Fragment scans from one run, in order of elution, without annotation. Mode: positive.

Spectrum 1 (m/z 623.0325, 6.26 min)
# m/z (Th)|Abund
623.0311|1.00
540.0028|0.86
477.9850|0.33
558.0140|0.27
475.9871|0.19
455.9815|0.19
393.9636|0.14
415.9681|0.12
413.9691|0.11
351.9544|0.10
331.9465|0.10
541.0074|0.07
289.9307|0.06
395.9578|0.06

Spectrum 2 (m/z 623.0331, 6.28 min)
# m/z (Th)|Abund
623.0317|1.00
540.0035|0.94
477.9854|0.33
558.0165|0.26
455.9815|0.20
393.9633|0.19
475.9900|0.17
415.9679|0.12
413.9742|0.11
541.0034|0.10
351.9529|0.10
331.9458|0.10
289.9311|0.06
353.9440|0.06

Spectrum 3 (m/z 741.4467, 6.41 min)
# m/z (Th)|Abund
741.4478|1.00
461.1984|0.42
599.5068|0.34
600.5034|0.14
168.0587|0.09
554.4884|0.09
601.5175|0.09
462.2032|0.08
123.0917|0.07
381.2881|0.07
463.2064|0.06
602.5139|0.06
553.4841|0.06
109.0750|0.05

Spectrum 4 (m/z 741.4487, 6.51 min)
# m/z (Th)|Abund
741.4461|1.00
461.1994|0.44
599.5020|0.24
462.2000|0.08
601.5200|0.08
337.2599|0.07
603.5290|0.06
281.1365|0.06
124.9184|0.06
168.0587|0.05
738.6220|0.05

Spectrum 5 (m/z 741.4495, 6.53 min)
# m/z (Th)|Abund
741.4466|1.00
461.2011|0.30
599.5087|0.22
124.9138|0.12
600.5140|0.11
437.1870|0.08
463.2040|0.07
169.0663|0.05
306.2780|0.05

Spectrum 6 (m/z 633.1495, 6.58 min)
# m/z (Th)|Abund
633.1489|1.00
357.0612|0.08
355.0605|0.06
282.0382|0.04
299.0588|0.03
223.0473|0.03
356.0602|0.03
301.0520|0.02
373.0988|0.02
149.0250|0.02
300.0579|0.02
371.1190|0.02

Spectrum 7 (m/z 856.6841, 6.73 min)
# m/z (Th)|Abund
184.0551|1.00
856.6728|0.15
185.0617|0.14
283.0109|0.07
763.4323|0.06
95.0597|0.06
599.5070|0.05

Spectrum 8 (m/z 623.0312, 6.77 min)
# m/z (Th)|Abund
623.0321|1.00
540.0029|0.90
477.9836|0.36
558.0147|0.29
475.9901|0.20
455.9796|0.18
393.9637|0.17
415.9680|0.15
413.9727|0.11
541.0068|0.11
351.9519|0.09
289.9320|0.07
331.9448|0.06
457.9821|0.06

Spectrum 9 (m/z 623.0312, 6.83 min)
# m/z (Th)|Abund
623.0300|1.00
540.0043|0.87
477.9852|0.37
558.0130|0.26
393.9634|0.16
475.9902|0.16
455.9826|0.15
413.9709|0.14
541.0059|0.12
415.9630|0.11
331.9431|0.09
457.9790|0.08
351.9513|0.06
289.9322|0.06

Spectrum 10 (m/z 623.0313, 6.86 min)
# m/z (Th)|Abund
623.0324|1.00
540.0038|0.84
477.9850|0.34
558.0111|0.24
415.9662|0.15
393.9584|0.13
475.9883|0.13
455.9818|0.10
541.0021|0.10
331.9466|0.07
333.9382|0.05
289.9349|0.05
621.4156|0.05
311.9326|0.04

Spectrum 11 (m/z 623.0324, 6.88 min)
# m/z (Th)|Abund
623.0309|1.00
540.0051|0.69
477.9841|0.27
558.0179|0.22
455.9838|0.16
393.9645|0.14
475.9903|0.13
331.9453|0.07
413.9701|0.07
541.0068|0.06
415.9677|0.05
457.9754|0.03
352.9362|0.03
289.9309|0.03

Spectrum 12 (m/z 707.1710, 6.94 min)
# m/z (Th)|Abund
707.1716|1.00
357.0597|0.07
613.4945|0.07
355.0582|0.06
277.2041|0.05
361.0146|0.04
607.3959|0.03
431.0842|0.03
495.2642|0.03
284.9975|0.03
663.4630|0.02
301.0444|0.02
552.3310|0.02
224.0544|0.02

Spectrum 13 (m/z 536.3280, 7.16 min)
# m/z (Th)|Abund
365.1588|1.00
309.0949|0.76
253.0272|0.69
499.2715|0.55
282.2682|0.34
421.2267|0.17
310.1021|0.16
327.1096|0.12
366.1660|0.12
367.1656|0.12
271.0399|0.10
533.3602|0.08
283.2699|0.07
383.1761|0.07

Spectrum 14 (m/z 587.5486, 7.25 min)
# m/z (Th)|Abund
587.5468|1.00
585.4483|0.07
585.2932|0.05
184.8687|0.05
250.0423|0.05

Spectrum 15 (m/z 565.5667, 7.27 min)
# m/z (Th)|Abund
282.2681|1.00
310.3007|0.98
283.2717|0.38
327.3266|0.35
311.3017|0.28
299.2938|0.27
309.3150|0.17
281.2838|0.14
300.3002|0.12
547.5347|0.05

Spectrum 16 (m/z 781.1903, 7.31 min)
# m/z (Th)|Abund
781.1917|1.00
355.0601|0.17
357.0612|0.16
356.0622|0.10
184.0551|0.09
299.0483|0.09
359.0208|0.08
223.0475|0.08
373.0884|0.08
225.0322|0.08
284.9965|0.07
301.0459|0.05
371.0973|0.04
358.0625|0.04

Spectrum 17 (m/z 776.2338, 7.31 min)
# m/z (Th)|Abund
355.0601|1.00
299.0523|0.54
359.0214|0.36
371.0920|0.35
356.0617|0.29
357.0603|0.26
429.0826|0.24
223.0482|0.22
284.9970|0.20
281.0354|0.20
225.0294|0.19
445.1102|0.17
372.0945|0.15
360.0168|0.14

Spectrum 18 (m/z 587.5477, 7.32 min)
# m/z (Th)|Abund
587.5464|1.00
558.0119|0.02
297.1202|0.02
249.0945|0.01

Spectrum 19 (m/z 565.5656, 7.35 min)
# m/z (Th)|Abund
282.2669|1.00
310.3006|0.92
299.2946|0.24
327.3266|0.23
311.3038|0.18
309.3151|0.17
283.2695|0.17
281.2837|0.16
565.5653|0.09
328.3285|0.04

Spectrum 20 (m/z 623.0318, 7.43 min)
# m/z (Th)|Abund
623.0331|1.00
540.0054|0.73
558.0179|0.25
477.9842|0.22
475.9871|0.19
393.9617|0.12
455.9833|0.12
413.9682|0.12
415.9625|0.09
331.9453|0.08
457.9741|0.07
289.9332|0.06
353.9438|0.06
541.0029|0.05

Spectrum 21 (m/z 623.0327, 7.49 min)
# m/z (Th)|Abund
623.0331|1.00
540.0044|0.89
558.0116|0.30
477.9865|0.24
393.9610|0.23
455.9814|0.17
475.9883|0.15
413.9693|0.13
331.9436|0.11
351.9496|0.09
415.9646|0.08
353.9452|0.07
621.4172|0.07
541.0071|0.06

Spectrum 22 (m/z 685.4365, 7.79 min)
# m/z (Th)|Abund
685.4355|1.00
121.0787|0.05

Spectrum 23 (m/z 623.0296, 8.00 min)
# m/z (Th)|Abund
623.0324|1.00
540.0073|0.71
558.0164|0.29
477.9795|0.24
475.9892|0.18
455.9817|0.14
393.9621|0.14
413.9725|0.12
415.9721|0.08
621.4151|0.08
331.9461|0.08
290.9144|0.07
352.9324|0.07
541.0071|0.07

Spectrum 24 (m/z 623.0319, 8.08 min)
# m/z (Th)|Abund
623.0334|1.00
540.0035|0.68
477.9819|0.24
558.0128|0.21
475.9909|0.18
393.9617|0.14
621.4173|0.13
415.9666|0.13
541.0071|0.12
455.9802|0.11
413.9747|0.09
457.9780|0.09
331.9454|0.08
351.9513|0.08

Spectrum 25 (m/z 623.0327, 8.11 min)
# m/z (Th)|Abund
623.0312|1.00
540.0041|0.93
558.0087|0.38
477.9855|0.37
475.9914|0.25
393.9690|0.24
621.4247|0.14
413.9684|0.12
353.9500|0.11
351.9494|0.11
541.0092|0.11
455.9787|0.10
415.9656|0.09
539.9352|0.09

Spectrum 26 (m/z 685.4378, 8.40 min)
# m/z (Th)|Abund
685.4371|1.00
665.4678|0.03

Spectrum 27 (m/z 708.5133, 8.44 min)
# m/z (Th)|Abund
551.3285|1.00
607.3909|0.92
663.4557|0.78
495.2637|0.73
552.3313|0.42
608.3957|0.41
664.4597|0.34
496.2676|0.24
609.3949|0.12
439.2018|0.10
440.2084|0.09
665.4578|0.08
553.3256|0.06

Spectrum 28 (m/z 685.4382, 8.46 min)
# m/z (Th)|Abund
685.4375|1.00
685.5358|0.01
685.3076|0.01
685.6597|0.01

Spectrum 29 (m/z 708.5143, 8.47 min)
# m/z (Th)|Abund
551.3268|1.00
607.3923|0.99
663.4550|0.76
495.2632|0.74
552.3295|0.41
664.4588|0.40
608.3931|0.40
496.2680|0.20
439.1982|0.14
609.3966|0.12
553.3338|0.08
665.4622|0.06
440.2036|0.05

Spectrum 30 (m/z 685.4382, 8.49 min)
# m/z (Th)|Abund
685.4385|1.00
685.3250|0.01

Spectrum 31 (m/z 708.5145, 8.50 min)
# m/z (Th)|Abund
551.3268|1.00
607.3915|0.99
663.4548|0.81
495.2630|0.78
608.3943|0.47
552.3327|0.41
664.4602|0.36
496.2642|0.24
665.4614|0.13
439.1986|0.13
609.4017|0.10
553.3375|0.09
497.2695|0.08

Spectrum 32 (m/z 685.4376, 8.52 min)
# m/z (Th)|Abund
685.4373|1.00

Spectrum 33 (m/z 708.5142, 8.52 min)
# m/z (Th)|Abund
607.3909|1.00
551.3271|0.93
495.2625|0.74
663.4553|0.74
608.3948|0.43
664.4589|0.37
552.3320|0.36
496.2661|0.25
439.2003|0.13
609.3987|0.11
553.3339|0.08
665.4609|0.07

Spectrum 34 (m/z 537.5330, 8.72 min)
# m/z (Th)|Abund
282.2675|1.00
299.2932|0.21
283.2708|0.17
281.2830|0.12
300.2982|0.05

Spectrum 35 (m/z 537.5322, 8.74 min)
# m/z (Th)|Abund
282.2673|1.00
283.2706|0.22
299.2945|0.20
281.2827|0.16

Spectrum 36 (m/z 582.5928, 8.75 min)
# m/z (Th)|Abund
282.2668|1.00
299.2946|0.35
281.2823|0.30
283.2684|0.18
537.5329|0.17
300.2992|0.11
538.5405|0.07
284.2783|0.04

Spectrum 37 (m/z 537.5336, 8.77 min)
# m/z (Th)|Abund
282.2668|1.00
299.2942|0.27
283.2704|0.18
281.2836|0.18
300.2985|0.06
284.2782|0.05

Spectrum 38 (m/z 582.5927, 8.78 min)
# m/z (Th)|Abund
282.2688|1.00
299.2941|0.37
281.2837|0.31
537.5338|0.17
283.2724|0.16
300.2997|0.12
538.5414|0.10
521.5198|0.05
580.6014|0.05

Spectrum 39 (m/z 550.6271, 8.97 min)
# m/z (Th)|Abund
550.6266|1.00
193.0703|0.05
123.0192|0.05

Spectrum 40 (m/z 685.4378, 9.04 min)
# m/z (Th)|Abund
685.4404|1.00
683.6432|0.03

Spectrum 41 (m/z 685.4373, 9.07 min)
# m/z (Th)|Abund
685.4361|1.00
216.9057|0.04
683.6278|0.04

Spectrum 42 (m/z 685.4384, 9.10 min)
# m/z (Th)|Abund
685.4380|1.00
218.9048|0.05
158.9402|0.05
666.6409|0.04

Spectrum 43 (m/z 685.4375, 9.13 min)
# m/z (Th)|Abund
685.4379|1.00
226.9383|0.07
216.9087|0.06
683.4257|0.05
158.9435|0.05

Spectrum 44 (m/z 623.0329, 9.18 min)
# m/z (Th)|Abund
623.0323|1.00
540.0046|0.64
477.9845|0.24
558.0101|0.17
475.9865|0.13
541.0076|0.11
455.9829|0.11
393.9628|0.10
415.9699|0.08
353.9462|0.07
413.9687|0.07
216.9055|0.06
331.9459|0.06
351.9521|0.05

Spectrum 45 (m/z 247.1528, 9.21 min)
# m/z (Th)|Abund
124.0636|1.00
148.0661|0.27
165.0934|0.10
125.0655|0.07
84.0383|0.04
160.0905|0.04

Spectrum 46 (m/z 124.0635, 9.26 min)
# m/z (Th)|Abund
124.0636|1.00
83.0318|0.34
107.0361|0.14
122.0723|0.11
106.0405|0.09
121.0677|0.05
80.0200|0.05

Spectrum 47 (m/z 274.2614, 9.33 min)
# m/z (Th)|Abund
274.2621|1.00
256.2492|0.27
106.0600|0.08
230.2369|0.05
85.0741|0.04
230.1215|0.04
70.0371|0.03
164.8576|0.03
119.0640|0.03
208.0322|0.03
88.0496|0.03

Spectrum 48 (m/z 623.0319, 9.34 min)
# m/z (Th)|Abund
623.0316|1.00
540.0032|0.76
477.9856|0.27
558.0143|0.25
393.9640|0.19
475.9887|0.17
455.9842|0.15
415.9709|0.11
541.0054|0.10
413.9726|0.10
457.9778|0.07
331.9438|0.07
351.9505|0.06
478.9898|0.05

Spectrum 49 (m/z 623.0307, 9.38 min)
# m/z (Th)|Abund
623.0314|1.00
540.0036|0.94
558.0143|0.32
477.9851|0.31
475.9875|0.23
393.9641|0.22
455.9793|0.16
541.0085|0.12
415.9684|0.09
457.9796|0.08
331.9455|0.07
351.9534|0.07
413.9734|0.07
289.9297|0.06

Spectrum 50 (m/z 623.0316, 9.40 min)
# m/z (Th)|Abund
623.0318|1.00
540.0038|0.81
477.9860|0.30
558.0145|0.27
393.9638|0.17
455.9824|0.15
475.9872|0.14
541.0038|0.09
351.9518|0.09
413.9699|0.08
415.9648|0.08
289.9337|0.07
457.9806|0.05
395.9617|0.05

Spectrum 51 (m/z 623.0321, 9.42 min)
# m/z (Th)|Abund
623.0323|1.00
540.0029|0.75
477.9845|0.26
558.0142|0.26
393.9632|0.16
455.9819|0.13
475.9895|0.12
415.9673|0.10
331.9455|0.07
413.9687|0.07
541.0081|0.06

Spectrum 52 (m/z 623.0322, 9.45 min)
# m/z (Th)|Abund
623.0322|1.00
540.0039|0.65
477.9853|0.23
558.0167|0.22
393.9639|0.13
475.9881|0.12
455.9824|0.10
541.0075|0.09
413.9732|0.08
415.9673|0.07
331.9443|0.06
351.9500|0.05
289.9329|0.05
287.9347|0.03

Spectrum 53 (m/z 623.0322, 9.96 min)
# m/z (Th)|Abund
623.0319|1.00
540.0048|0.76
477.9850|0.32
558.0144|0.24
393.9633|0.19
475.9890|0.14
455.9841|0.14
415.9667|0.12
413.9677|0.10
541.0072|0.09
331.9429|0.08
351.9526|0.07
269.9253|0.05
289.9308|0.05

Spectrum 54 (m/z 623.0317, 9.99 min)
# m/z (Th)|Abund
623.0321|1.00
540.0037|0.83
477.9837|0.29
558.0147|0.27
475.9897|0.18
455.9823|0.16
393.9640|0.16
413.9668|0.12
415.9675|0.11
331.9451|0.09
541.0050|0.08
351.9514|0.08
457.9809|0.08
290.9175|0.05

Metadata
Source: Dacrymyces chrysospermus
MS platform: impact HD
Setting: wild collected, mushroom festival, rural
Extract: methanol
Material: mushroom fruiting body tissue
Project: Mount Pisgah Mushrooms 2019 Samples
Keywords: Mushrooms, Mount Pisgah
